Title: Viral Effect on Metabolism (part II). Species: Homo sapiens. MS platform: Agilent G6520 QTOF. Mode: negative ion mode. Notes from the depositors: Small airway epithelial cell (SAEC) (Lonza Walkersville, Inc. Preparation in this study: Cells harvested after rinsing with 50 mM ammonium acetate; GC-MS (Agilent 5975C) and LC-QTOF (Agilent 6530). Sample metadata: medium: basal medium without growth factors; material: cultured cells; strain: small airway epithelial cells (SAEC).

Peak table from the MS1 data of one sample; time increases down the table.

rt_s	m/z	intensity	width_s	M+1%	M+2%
911	232.924	3.2e3	82	-	-
911	271.022	2.5e3	10	-	-
911	488.281	1.9e3	38	-	-
911	280.985	1.8e3	48	-	-
911	446.248	1.3e3	8	-	-
912	338.085	2.6e3	8	-	-
912	583.349	1.6e3	81	-	-
912	565.318	1.3e3	35	-	-
913	188.938	2.2e3	38	-	-
913	293.176	1.3e3	64	-	-
913	516.293	1.3e3	24	-	-
913	625.393	1.3e3	55	-	-
913	297.202	1.2e3	39	-	-
913	318.147	1.2e3	28	-	-
913	260.104	1.2e3	8	-	-
913	377.186	1.2e3	22	-	-
914	220.887	3.5e3	61	-	-
914	291.103	2.4e3	12	-	-
914	417.268	2.1e3	48	-	-
914	517.278	1.5e3	10	-	-
914	178.985	1.2e3	38	-	-
914	533.261	1.2e3	32	-	-
915	271.026	2.4e3	29	23	-
915	325.020	2.1e3	45	-	-
915	445.280	1.5e3	19	-	-
915	501.264	1.4e3	36	-	-
915	1062.019	1.2e3	397	-	-
916	253.071	2.5e3	47	-	-
916	463.288	2.3e3	29	-	-
916	275.106	2.1e3	55	-	-
916	609.355	1.9e3	39	-	-
916	460.297	1.4e3	14	-	-
916	334.147	1.2e3	8	-	-
917	61.989	2.0e3	45	-	-
917	261.125	1.6e3	22	-	-
917	255.025	1.6e3	25	-	-
918	351.015	2.7e3	8	-	-
918	366.990	2.2e3	12	-	-
918	245.110	1.5e3	12	-	-
918	338.972	1.3e3	20	-	-
918	309.086	1.3e3	7	-	-
918	351.095	1.2e3	16	-	-
918	592.322	1.2e3	10	-	-
919	351.011	2.8e3	11	-	-
919	263.106	1.8e3	25	-	-
919	474.272	1.6e3	12	-	-
919	460.307	1.4e3	18	-	-
920	488.288	1.6e3	7	-	-
920	195.037	1.5e3	10	-	-
920	663.352	1.5e3	16	47	-
920	490.286	1.2e3	15	-	-
921	220.066	1.8e3	18	-	-
921	263.108	1.7e3	6	-	-
921	313.053	1.3e3	11	-	-
921	404.234	1.3e3	12	-	-
921	339.027	1.2e3	6	-	-
922	128.036	2.8e3	11	-	-
922	230.992	2.5e3	24	-	-
922	263.038	2.3e3	18	-	-
922	155.947	1.8e3	57	-	-
922	192.066	1.7e3	11	-	-
922	366.011	1.6e3	6	-	-
922	203.069	1.4e3	9	-	-
923	247.985	3.6e3	10	-	-
923	78.960	3.2e3	11	-	-
923	293.113	1.3e3	10	-	-
924	144.067	3.4e3	9	-	-
924	218.069	2.7e3	8	-	-
924	120.981	2.7e3	10	-	-
924	192.018	2.2e3	9	-	-
924	170.047	2.2e3	10	-	-
924	421.065	1.8e3	8	-	-
924	287.991	1.5e3	11	-	-
925	205.068	3.9e3	10	-	-
925	130.052	3.3e3	9	-	-
925	96.970	2.7e3	10	-	-
925	210.915	1.7e3	49	-	-
925	325.174	1.5e3	17	-	-
925	471.263	1.3e3	13	-	-
925	254.017	1.2e3	10	-	-
926	288.978	1.3e3	10	-	-
926	225.077	1.2e3	6	-	-
926	194.058	1.2e3	21	-	-
927	173.045	2.4e3	9	-	-
927	180.992	1.6e3	76	-	-
927	609.359	1.4e3	12	-	-
927	423.275	1.4e3	56	-	-
927	253.218	1.4e3	16	-	-
927	621.356	1.2e3	20	-	-
927	1041.042	1.2e3	41	-	-
927	419.265	1.2e3	12	-	-
928	191.056	2.9e3	10	-	-
928	157.123	2.6e3	470	-	-
928	211.054	1.9e3	8	-	-
928	241.217	1.4e3	127	-	-
928	375.182	1.4e3	6	-	-
928	272.150	1.3e3	12	-	-
928	517.288	1.2e3	16	-	-
928	381.102	1.2e3	8	-	-
928	217.102	1.2e3	13	-	-
929	404.231	1.2e3	166	-	-
930	129.020	3.3e3	9	-	-
930	651.096	1.4e3	10	-	-
930	145.051	1.3e3	11	-	-
931	130.993	3.6e3	22	-	-
931	187.097	2.1e3	7	-	-
931	490.296	1.2e3	16	-	-
931	131.032	1.2e3	7	-	-
932	635.121	1.8e3	10	-	-
933	300.047	1.9e3	11	-	-
933	322.044	1.2e3	10	-	-
934	344.032	2.5e3	17	-	-
934	187.098	2.5e3	14	-	-
935	117.018	3.6e3	10	-	-
936	188.939	1.9e3	13	-	-
936	194.984	1.2e3	31	-	-
937	152.046	3.4e3	9	-	-
937	170.971	2.2e3	9	-	-
937	132.029	1.9e3	10	-	-
937	136.984	1.7e3	11	-	-
937	419.274	1.2e3	7	-	-
938	236.989	2.0e3	9	-	-
938	536.068	1.9e3	12	-	-
938	230.996	1.5e3	8	-	-
939	68.051	2.0e3	10	-	-
939	211.999	1.5e3	10	-	-
939	176.982	1.3e3	39	-	-
940	174.059	2.1e3	143	-	-
941	190.018	2.5e3	12	-	-
942	391.252	1.7e3	19	-	-
942	205.056	1.3e3	10	-	-
944	650.038	2.5e3	11	-	-
944	419.268	1.3e3	9	-	-
945	263.036	2.5e3	18	-	-
945	378.098	1.5e3	16	-	-
946	666.011	3.5e3	10	23	15
946	609.357	1.5e3	19	-	-
946	172.003	1.3e3	13	-	-
946	192.985	1.2e3	9	-	-
947	74.025	1.2e3	10	-	-
948	319.044	2.8e3	12	-	-
948	563.064	2.2e3	11	19	-
948	681.986	1.3e3	12	-	-
948	477.328	1.2e3	9	-	-
949	193.984	2.2e3	12	-	-
949	287.027	1.4e3	8	-	-
949	325.020	1.2e3	14	-	-
950	247.053	3.8e3	17	-	-
950	264.039	3.6e3	13	-	-
950	138.979	3.2e3	15	-	-
950	531.094	1.9e3	9	-	-
950	280.989	1.3e3	22	-	-
950	343.019	1.3e3	9	-	-
950	156.947	1.3e3	20	-	-
950	78.959	1.2e3	18	-	-
950	547.052	1.2e3	7	-	-
951	525.071	2.5e3	9	-	-
951	272.089	1.3e3	32	-	-
952	535.037	3.1e3	12	23	-
952	323.027	1.5e3	12	-	-
953	171.066	2.5e3	10	-	-
953	784.149	1.9e3	12	42	-
953	640.958	1.5e3	13	-	-
953	384.987	1.5e3	13	-	-
953	101.024	1.3e3	23	-	-
954	609.011	2.6e3	11	27	-
954	522.040	2.5e3	11	-	-
954	253.070	2.1e3	28	-	-
954	363.009	1.6e3	9	-	-
954	356.990	1.6e3	10	-	-
954	230.992	1.3e3	10	-	-
954	259.221	1.2e3	15	-	-
954	160.963	1.2e3	14	-	-
955	624.985	3.5e3	13	-	-
955	118.943	3.3e3	9	-	-
955	282.021	2.6e3	10	-	-
955	134.917	2.3e3	12	-	-
956	423.275	1.3e3	19	-	-
958	288.953	1.2e3	11	-	-
959	686.095	1.3e3	8	-	-
960	609.353	2.0e3	124	-	-
961	447.062	2.2e3	11	31	-
961	307.078	1.9e3	41	-	-
961	391.246	1.7e3	22	-	-
961	463.036	1.7e3	10	-	-
961	225.079	1.2e3	34	-	-
961	195.035	1.2e3	23	-	-
962	196.995	1.6e3	33	-	-
962	423.282	1.3e3	7	-	-
962	205.055	1.3e3	17	-	-
962	186.990	1.2e3	7	-	-
963	247.056	3.6e3	15	22	-
963	215.036	1.3e3	17	-	-
963	419.264	1.2e3	22	-	-
963	220.065	1.2e3	32	-	-
964	263.037	2.1e3	98	-	-
964	184.002	1.7e3	11	-	-
964	514.300	1.4e3	26	-	-
964	325.020	1.4e3	14	-	-
964	460.307	1.2e3	58	-	-
